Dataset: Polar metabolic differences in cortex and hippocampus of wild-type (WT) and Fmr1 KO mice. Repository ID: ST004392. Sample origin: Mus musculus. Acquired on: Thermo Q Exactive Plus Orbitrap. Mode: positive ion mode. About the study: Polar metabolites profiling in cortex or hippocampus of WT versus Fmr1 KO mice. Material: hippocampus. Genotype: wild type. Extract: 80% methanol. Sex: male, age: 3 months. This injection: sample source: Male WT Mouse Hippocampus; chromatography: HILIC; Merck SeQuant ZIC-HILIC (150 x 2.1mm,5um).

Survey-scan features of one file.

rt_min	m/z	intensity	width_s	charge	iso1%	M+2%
11.36	527.034	2.2e5	16	-	-	-
11.36	991.235	1.9e5	25	-	-	-
11.36	934.663	1.8e5	20	-	-	-
11.36	931.552	1.8e5	12	-	-	-
11.36	991.528	1.7e5	22	-	-	-
11.36	931.387	1.6e5	23	-	-	-
11.36	991.293	1.5e5	7	-	-	-
11.36	406.145	1.4e5	23	-	-	-
11.36	486.063	1.4e5	12	-	-	-
11.36	990.583	1.3e5	13	-	-	-
11.36	935.275	1.3e5	22	-	-	-
11.36	190.107	7.2e4	7	-	-	-
11.39	931.775	1.4e5	10	3	106	-
11.39	886.051	1.3e5	19	-	-	-
11.39	983.765	1.3e5	9	-	-	-
11.39	234.077	1.3e5	29	-	-	-
11.39	886.157	1.2e5	13	-	-	-
11.39	171.138	7.1e4	10	-	-	-
11.41	218.150	3.0e5	17	-	-	-
11.41	987.703	2.5e5	25	-	-	-
11.41	885.733	1.8e5	13	-	-	-
11.41	330.073	1.6e5	19	-	-	-
11.41	991.055	1.5e5	26	-	-	-
11.41	369.249	1.1e5	9	-	-	-
11.43	191.139	3.4e5	17	-	-	-
11.43	930.441	2.1e5	17	-	-	-
11.43	990.817	1.8e5	16	-	-	-
11.43	931.329	1.7e5	30	2	65	-
11.43	885.839	1.6e5	16	-	-	-
11.46	931.109	1.3e5	19	-	-	-
11.51	672.667	6.8e5	14	-	-	-
11.51	653.001	5.1e5	12	-	-	-
11.51	739.298	3.3e5	12	-	-	-
11.51	924.704	3.0e5	14	-	-	-
11.51	924.411	3.0e5	9	-	-	-
11.51	887.436	2.9e5	10	-	-	-
11.51	115.087	2.5e5	25	-	-	-
11.53	739.832	7.8e5	13	-	-	-
11.53	821.923	7.7e5	14	-	-	-
11.53	739.798	7.6e5	14	-	-	-
11.53	693.531	7.5e5	10	-	-	-
11.53	133.097	7.3e5	22	-	-	-
11.53	792.748	7.0e5	6	-	-	-
11.53	693.593	6.6e5	17	-	-	-
11.53	716.064	6.3e5	17	-	-	-
11.53	792.498	5.5e5	22	-	-	-
11.53	716.194	5.4e5	20	-	-	-
11.53	887.637	5.2e5	6	-	-	-
11.53	887.715	4.9e5	10	-	-	-
11.53	672.273	4.3e5	10	3	192	-
11.53	853.497	4.2e5	16	-	-	-
11.53	887.595	3.7e5	20	-	-	-
11.53	822.147	3.3e5	14	-	-	-
11.53	634.344	3.2e5	9	-	-	-
11.53	853.536	2.8e5	16	-	-	-
11.53	887.000	2.4e5	23	-	-	-
11.53	715.355	2.4e5	12	-	-	-
11.55	792.676	7.4e5	7	-	-	-
11.55	693.561	7.2e5	14	-	-	-
11.55	716.128	6.5e5	13	-	-	-
11.55	765.378	6.4e5	10	-	-	-
11.55	765.240	5.9e5	13	-	-	-
11.55	924.540	5.5e5	6	-	-	-
11.55	672.636	5.2e5	7	-	-	-
11.55	821.998	5.1e5	12	-	-	-
11.55	887.556	5.1e5	12	-	-	-
11.55	821.811	4.7e5	10	-	-	-
11.55	693.124	4.1e5	12	3	69	-
11.55	716.292	4.0e5	10	-	-	-
11.55	693.499	3.7e5	16	-	-	-
11.55	821.740	3.4e5	14	3	115	-
11.55	764.791	3.3e5	12	-	-	-
11.55	853.650	3.2e5	10	-	-	-
11.55	822.034	2.8e5	22	-	-	-
11.55	672.910	2.7e5	13	-	-	-
11.55	792.890	2.3e5	6	-	-	-
11.58	792.641	7.6e5	10	-	-	-
11.58	672.697	7.4e5	10	-	-	-
11.58	672.788	7.4e5	9	-	-	-
11.58	765.481	6.9e5	9	-	-	-
11.58	821.885	6.4e5	10	-	-	-
11.58	672.758	6.3e5	16	-	-	-
11.58	964.604	5.9e5	10	-	-	-
11.58	739.698	5.6e5	17	3	68	-
11.58	853.457	5.5e5	10	-	-	-
11.58	792.713	5.3e5	19	-	-	-
11.58	964.778	5.1e5	12	-	-	-
11.58	765.205	4.8e5	14	-	-	-
11.58	853.690	4.7e5	9	-	-	-
11.58	652.854	3.8e5	14	-	-	-
11.58	924.576	3.6e5	9	-	-	-
11.58	718.580	3.4e5	23	-	-	-
11.58	853.344	3.3e5	10	-	-	-
11.58	716.225	3.3e5	19	-	-	-
11.58	924.370	2.7e5	14	-	-	-
11.58	887.356	2.5e5	9	-	-	-
11.58	672.514	2.5e5	10	-	-	-
11.58	964.734	2.4e5	20	-	-	-
11.58	717.646	2.1e5	12	-	-	-
11.58	652.764	2.0e5	14	-	-	-
